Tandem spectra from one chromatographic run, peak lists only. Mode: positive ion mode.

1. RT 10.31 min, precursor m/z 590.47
strong (>30%): 590.44
medium (5-30%): 84.74 129.95 134.89 164.78 185.65 212.82 250.74 252.46 283.83 284.85 311.81 312.66 325.67 337.78 355.76 498.54 499.54 542.99 549.20 553.46 569.78 588.41 588.47 588.51 588.57 590.50 590.58

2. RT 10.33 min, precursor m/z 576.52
strong (>30%): 576.45
medium (5-30%): 122.83 134.88 150.89 158.69 179.79 188.80 208.79 220.74 222.85 226.56 238.53 271.81 301.71 310.47 320.41 401.62 406.53 423.01 454.58 537.30 572.54 573.32 573.49 573.58 574.43 574.58 576.39

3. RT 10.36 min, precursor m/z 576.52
strong (>30%): 572.53 576.47
medium (5-30%): 146.74 152.79 158.74 178.69 192.76 232.76 235.75 255.74 292.65 312.53 320.63 345.68 370.54 374.61 390.54 400.62 423.16 430.68 503.31 551.45 559.65 573.53 573.62 574.41 574.47 576.42

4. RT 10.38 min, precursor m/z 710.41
strong (>30%): 136.90 218.56 220.86 226.57 228.57 228.77 346.28 352.57 362.31 367.66 438.41 537.61 546.32 555.58 556.58 569.57 572.54 638.41 666.12 668.12 684.12 706.37 710.51
medium (5-30%): 264.66 439.44 514.03 655.37 710.18

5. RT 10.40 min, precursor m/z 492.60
strong (>30%): 380.63 492.56
medium (5-30%): 133.34 136.83 170.61 220.74 222.76 228.21 232.72 234.73 252.69 268.68 268.70 270.71 293.25 299.43 315.90 356.55 378.93 380.66 381.63 416.51 488.61 490.00 490.50 490.54 492.40 492.64

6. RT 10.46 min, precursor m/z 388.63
strong (>30%): 388.63
medium (5-30%): 118.90 149.86 151.71 178.54 183.75 232.90 286.34 286.69 294.78 330.73 332.63 367.93 373.65 386.58 386.60 386.96 388.57 388.67
weak (<5%): 125.80 130.41 197.40 381.31

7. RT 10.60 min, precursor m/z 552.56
strong (>30%): 180.76
medium (5-30%): 46.69 104.90 108.89 109.89 136.85 152.81 153.81 159.22 198.75 199.74 200.25 226.87 234.76 278.67 306.70 325.77 348.62 406.50 416.71 548.49 548.99 549.45 549.75 550.48 552.33 552.47 552.58

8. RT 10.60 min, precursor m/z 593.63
strong (>30%): 158.71 226.59 282.81 282.81 337.80 590.51 593.63
medium (5-30%): 47.39 75.91 80.56 122.85 138.86 160.07 188.78 204.86 205.84 250.71 274.70 287.78 464.55 474.65 488.55 545.49 572.59 589.61 590.40 590.41 593.42

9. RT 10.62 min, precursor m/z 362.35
strong (>30%): 158.71 226.59 360.58 360.64 360.70 362.59 362.68
medium (5-30%): 116.89 122.85 123.90 176.80 191.78 192.78 192.81 199.86 246.70 248.78 258.75 264.67 272.75 276.79 284.84 302.71 304.68 313.80 317.93 343.67 362.63

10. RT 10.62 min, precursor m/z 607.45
strong (>30%): 607.45
medium (5-30%): 73.93 122.85 122.92 137.61 152.60 158.71 178.83 200.64 224.72 268.66 270.53 277.70 293.81 295.71 300.71 306.65 307.65 315.26 336.59 343.39 428.65 444.62 466.14 472.54 520.56 603.61 605.50

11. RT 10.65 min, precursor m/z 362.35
strong (>30%): 192.77 206.80 226.59 294.64 321.70 359.71 360.66 360.70 362.55 362.63
medium (5-30%): 96.91 144.34 144.63 158.71 164.82 186.39 218.83 248.79 274.80 276.77 302.67 302.72 359.67 360.58 360.63 362.58 362.67 362.72

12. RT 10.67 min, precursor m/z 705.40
strong (>30%): 226.59 705.40
medium (5-30%): 158.71 179.79 228.59 275.84 284.69 294.47 308.70 362.35 362.68 388.27 405.68 422.69 435.56 487.69 488.66 526.67 541.63 547.54 564.60 581.55 583.60 644.50 650.42 672.42 702.40 703.38

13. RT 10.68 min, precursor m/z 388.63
strong (>30%): 388.63
medium (5-30%): 72.33 137.71 232.67 235.29 240.73 253.16 278.48 298.69 304.72 312.95 323.23 326.68 328.71 372.64 386.61 388.55 388.69
weak (<5%): 85.79 251.47 260.05

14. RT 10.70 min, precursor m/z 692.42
strong (>30%): 692.42
medium (5-30%): 138.92 150.91 156.36 164.83 186.84 242.42 250.72 250.83 281.86 292.73 310.65 320.58 334.68 343.67 348.65 364.61 572.42 617.49 627.56 687.47 688.39 688.51 690.32 690.40 690.87 692.34 692.50

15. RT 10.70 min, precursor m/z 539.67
strong (>30%): 75.13 80.84 103.29 118.60 118.90 122.85 136.92 164.86 209.82 255.85 256.86 274.83 281.87 283.81 283.84 284.85 304.61 311.81 345.69 444.69 506.49 512.38 526.99 535.71 537.42 539.66 539.70 539.95

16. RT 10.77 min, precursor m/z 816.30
strong (>30%): 46.78 91.78 163.75 164.89 170.83 183.78 188.79 272.55 357.65 380.69 424.41 445.25 476.35 488.53 490.56 492.28 507.51 528.62 633.50 683.48 756.32 759.34 811.30 812.35 813.31 814.01 814.33 816.31

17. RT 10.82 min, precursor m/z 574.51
strong (>30%): 570.59 574.50
medium (5-30%): 77.67 94.71 94.94 119.89 138.00 158.71 189.26 192.78 204.68 216.58 226.60 291.55 300.69 370.57 371.56 384.71 406.25 416.54 428.56 456.61 462.56 570.55 571.58 572.58 574.36 574.63

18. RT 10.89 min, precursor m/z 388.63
strong (>30%): 388.62
medium (5-30%): 148.89 174.87 189.79 190.76 192.77 200.80 252.35 262.74 276.66 276.70 295.85 314.64 318.64 322.64 328.67 330.68 331.63 360.56 372.57 384.27 385.67 385.89 386.61 386.66 386.69 388.59 388.68

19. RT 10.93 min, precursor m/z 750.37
strong (>30%): 226.59 464.48 748.34 750.37
medium (5-30%): 60.46 135.51 178.90 183.78 216.57 235.75 250.69 274.73 276.49 277.70 302.66 303.63 304.64 344.62 363.35 406.31 408.44 424.45 492.55 680.44 705.72 746.70 750.26 750.31

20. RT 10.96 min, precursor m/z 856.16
strong (>30%): 226.59 362.36 379.58 788.29 789.30 852.41
medium (5-30%): 97.43 158.71 180.79 183.78 193.59 260.83 286.71 302.79 391.26 430.23 430.27 520.33 524.77 541.05 582.98 598.97 720.27 769.65 785.33 790.29 852.53 856.30

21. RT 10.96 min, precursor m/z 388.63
strong (>30%): 330.66 386.62 388.63
medium (5-30%): 83.36 95.37 103.82 105.60 126.95 133.57 136.88 148.79 164.82 175.82 175.96 184.84 208.74 219.49 246.75 276.74 282.58 282.70 324.81 340.67 363.69 385.62 386.58 387.04 388.59

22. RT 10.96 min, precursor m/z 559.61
strong (>30%): 559.61
medium (5-30%): 66.85 148.89 158.71 174.77 176.89 206.80 208.62 216.58 226.60 230.56 282.81 292.73 320.61 378.38 420.57 432.58 436.39 465.08 469.99 487.56 499.65 503.65 512.59 520.60 556.54 556.60 557.61

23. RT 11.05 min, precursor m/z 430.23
strong (>30%): 90.83 158.71 226.59
medium (5-30%): 124.94 151.47 171.08 176.81 202.78 206.79 208.89 219.74 220.66 227.60 236.78 244.68 276.69 290.67 296.66 310.80 332.66 333.64 369.69 372.72 384.55 408.57 428.48 428.56 428.63

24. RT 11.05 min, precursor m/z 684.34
strong (>30%): 684.34 684.47
medium (5-30%): 77.58 82.94 122.84 163.75 175.66 196.80 218.87 226.59 238.68 240.69 248.78 250.83 257.78 314.63 324.75 429.97 526.60 542.61 544.59 583.22 642.40 666.46 679.39 679.45 681.38 682.54

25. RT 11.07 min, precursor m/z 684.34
strong (>30%): 324.75 684.34
medium (5-30%): 50.02 163.75 194.75 194.79 195.86 226.58 274.69 294.65 324.55 328.71 366.48 410.49 454.13 462.39 480.42 514.60 523.64 541.63 562.58 596.99 619.52 681.47 682.00 682.47 682.54 684.53

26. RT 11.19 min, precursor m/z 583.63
strong (>30%): 282.81 310.80
medium (5-30%): 89.68 118.86 132.01 144.05 158.71 170.68 182.30 190.87 220.78 226.59 243.55 271.44 283.81 298.84 311.80 312.80 332.70 338.81 352.64 444.58 581.43 581.65 581.97 583.63
weak (<5%): 208.80 310.86

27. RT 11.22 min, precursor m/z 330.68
strong (>30%): 117.26 204.75 330.68
medium (5-30%): 109.93 234.76

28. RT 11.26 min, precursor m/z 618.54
strong (>30%): 618.54
medium (5-30%): 122.90 124.93 136.84 212.72 220.80 226.88 252.58 312.66 320.74 368.61 403.71 417.71 441.99 472.39 498.03 500.68 558.57 560.50 566.33 582.95 614.42 614.48 614.56 615.55 616.49 616.55 616.77

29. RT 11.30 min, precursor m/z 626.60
strong (>30%): 138.80 158.70 216.56 226.57 262.73 277.71 294.67 316.68 339.79 374.64 434.17 474.62 488.59 490.57 554.62 584.36 593.72 623.26 624.47 624.56 626.49 626.57
medium (5-30%): 244.61 512.60 540.26 550.55 622.54 624.38

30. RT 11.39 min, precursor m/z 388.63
strong (>30%): 91.92 234.72 286.69 314.64 386.62 388.63 388.68
medium (5-30%): 90.30 111.56 122.84 126.84 165.81 180.87 190.77 204.92 206.77 241.45 260.69 269.67 278.68 327.77 330.73 346.68 352.00 355.16 386.66 388.53 388.71

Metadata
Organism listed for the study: Bryozoans and Tunicates
Instrument: maXis
Study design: Benthic interaction samples (mostly bryozoans and tunicates) were collected from ARMS plates in Moorea.
Preparation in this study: Extracted with ethyl acetate and methanol; UPLC-MS/MS on a Bruker maXis qTOF.
Extract: ethyl acetate and methanol
Setting: ARMS plates, Moorea, Pacific Ocean
Method: UPLC-MS/MS qTOF maXis
Project: Moorea Interactions 2014 UPLC-MS/MS qTOF Maxis
Repository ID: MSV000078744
